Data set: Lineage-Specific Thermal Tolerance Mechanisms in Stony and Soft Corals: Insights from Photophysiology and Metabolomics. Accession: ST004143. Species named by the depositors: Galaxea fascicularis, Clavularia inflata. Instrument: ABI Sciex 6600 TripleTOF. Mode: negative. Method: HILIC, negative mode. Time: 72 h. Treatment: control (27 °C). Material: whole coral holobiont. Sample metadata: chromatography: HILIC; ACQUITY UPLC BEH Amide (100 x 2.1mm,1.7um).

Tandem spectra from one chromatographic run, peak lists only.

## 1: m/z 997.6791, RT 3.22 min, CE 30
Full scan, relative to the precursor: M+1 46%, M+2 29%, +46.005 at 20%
921.490   100
516.323   92
921.528   77
466.326   45
903.500   36
863.465   35
516.074   34
881.461   27
530.309   21
937.500   18
881.447   18
516.287   7

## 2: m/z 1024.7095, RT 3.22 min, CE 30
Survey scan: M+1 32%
877.611   100
395.254   69
543.342   51
543.376   22
396.257   19
542.367   17
61.993   13

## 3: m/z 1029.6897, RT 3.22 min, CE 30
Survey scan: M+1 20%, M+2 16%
548.325   100
466.319   60
548.342   47
548.306   41
969.618   35
969.579   31
969.545   23
969.659   8

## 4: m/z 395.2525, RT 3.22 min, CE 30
395.250   100
274.938   88
78.957   65
145.017   51
101.022   15
59.016   12
96.976   10

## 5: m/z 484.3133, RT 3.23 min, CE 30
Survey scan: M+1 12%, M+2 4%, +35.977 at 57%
484.311   100
452.306   21
130.086   9
112.037   5
228.175   4
186.126   3

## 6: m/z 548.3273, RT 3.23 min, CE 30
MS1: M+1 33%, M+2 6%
466.331   100
548.322   52
485.320   8
530.258   7
222.002   6
405.278   6
518.269   6
485.299   4
512.334   2
486.303   2
162.962   2
466.365   2
78.958   1
236.031   1

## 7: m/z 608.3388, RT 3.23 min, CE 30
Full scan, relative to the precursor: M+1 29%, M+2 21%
548.318   100
222.006   2
411.307   1

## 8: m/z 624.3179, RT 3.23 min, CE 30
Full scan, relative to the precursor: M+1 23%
564.298   100
466.325   7
237.979   6
143.069   3
178.945   2
477.253   2
550.329   2
564.377   1
548.325   1

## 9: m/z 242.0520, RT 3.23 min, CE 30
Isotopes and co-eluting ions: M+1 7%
61.989   100

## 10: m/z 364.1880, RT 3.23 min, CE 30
61.991   100
164.074   21
75.013   10

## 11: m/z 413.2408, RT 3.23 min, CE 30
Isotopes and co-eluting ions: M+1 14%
130.086   100
194.118   19
126.061   16
352.892   9

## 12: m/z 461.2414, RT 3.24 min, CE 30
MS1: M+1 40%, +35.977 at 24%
417.218   100
373.225   50
148.042   25
431.233   24
398.923   23
387.229   17
130.090   10

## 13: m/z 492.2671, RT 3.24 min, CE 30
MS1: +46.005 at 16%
429.269   100
385.244   55
399.261   29
236.083   14
61.991   7

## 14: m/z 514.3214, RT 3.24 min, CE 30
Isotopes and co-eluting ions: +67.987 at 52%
484.318   100
514.328   92
470.300   80
438.306   56
393.233   33
242.186   29
464.305   22
440.300   7
61.992   3

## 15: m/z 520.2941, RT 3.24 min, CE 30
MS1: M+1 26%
438.300   100
520.287   37
484.309   24
221.996   11
413.193   6
162.962   4
484.288   2
222.007   2

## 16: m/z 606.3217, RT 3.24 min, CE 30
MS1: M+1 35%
546.303   100
548.311   2
532.251   2
222.003   2
289.176   2
162.968   2

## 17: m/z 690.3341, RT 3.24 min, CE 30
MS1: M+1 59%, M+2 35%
690.332   100
548.320   59
546.299   43
598.392   34
584.362   28
630.315   17
584.396   17
539.302   16

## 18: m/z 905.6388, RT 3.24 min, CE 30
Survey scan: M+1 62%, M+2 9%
438.298   100
466.334   72
439.292   8

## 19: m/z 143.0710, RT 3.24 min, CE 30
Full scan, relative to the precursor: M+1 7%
59.015   100

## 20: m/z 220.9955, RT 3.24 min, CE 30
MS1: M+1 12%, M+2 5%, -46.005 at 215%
59.014   100
71.013   6
61.988   3
73.035   2

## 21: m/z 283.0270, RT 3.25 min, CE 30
59.014   100
157.033   34
201.032   32
182.069   16
61.987   15
156.938   11
201.025   9

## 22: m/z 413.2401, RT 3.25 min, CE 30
413.243   100
130.089   56
59.012   19
61.988   13
59.019   6

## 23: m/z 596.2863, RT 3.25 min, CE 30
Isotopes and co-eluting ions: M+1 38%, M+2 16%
536.271   100
464.314   18
178.941   7
237.981   6
536.488   2
536.346   2
522.409   2
536.223   2

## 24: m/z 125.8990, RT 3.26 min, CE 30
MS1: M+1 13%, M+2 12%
42.000   100
95.952   25

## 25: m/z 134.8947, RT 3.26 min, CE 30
99.929   100
116.952   14

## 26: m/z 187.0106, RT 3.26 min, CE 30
99.008   100
59.017   64

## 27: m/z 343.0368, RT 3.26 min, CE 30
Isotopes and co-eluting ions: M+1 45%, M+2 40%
201.026   100
59.014   83
157.032   5

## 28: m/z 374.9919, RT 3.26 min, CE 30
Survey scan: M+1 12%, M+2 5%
217.001   100
173.013   32
59.016   13

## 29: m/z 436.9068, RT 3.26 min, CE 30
399.261   100
418.950   31
140.013   30
240.240   23

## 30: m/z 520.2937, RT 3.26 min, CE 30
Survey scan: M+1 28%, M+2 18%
438.303   100
520.290   32
377.246   6
221.999   5
484.330   3
162.966   2
436.921   2
438.348   2
140.012   1

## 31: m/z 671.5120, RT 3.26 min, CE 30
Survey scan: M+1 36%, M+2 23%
671.517   100
124.017   3
438.287   1

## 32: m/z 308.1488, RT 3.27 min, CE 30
137.096   100
57.035   97
123.078   95

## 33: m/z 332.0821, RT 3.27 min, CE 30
148.006   100
70.033   39
120.010   27
70.028   12

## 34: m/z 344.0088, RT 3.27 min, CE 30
59.015   100
202.024   87
158.036   72
201.029   33
157.037   29
256.201   12
43.021   10

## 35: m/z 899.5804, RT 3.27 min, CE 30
899.584   100
438.306   14
438.292   5

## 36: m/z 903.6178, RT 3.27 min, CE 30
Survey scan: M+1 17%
464.331   100
464.318   45
438.307   39
464.345   20
438.285   19

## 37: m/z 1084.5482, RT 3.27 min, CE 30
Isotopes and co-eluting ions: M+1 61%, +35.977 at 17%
1084.551   100
1024.583   41
112.043   14
112.038   7
112.048   7
66.002   3

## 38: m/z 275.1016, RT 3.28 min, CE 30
98.995   100
214.969   98
59.015   77
256.983   54

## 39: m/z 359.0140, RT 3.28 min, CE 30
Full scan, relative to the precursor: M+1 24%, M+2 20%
217.003   100
59.015   28
201.026   22
173.012   21
156.983   8
157.037   7
176.971   2
61.991   1

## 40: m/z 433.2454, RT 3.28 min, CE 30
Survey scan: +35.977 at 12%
370.922   100
116.068   22
172.112   14
164.069   13
59.013   12
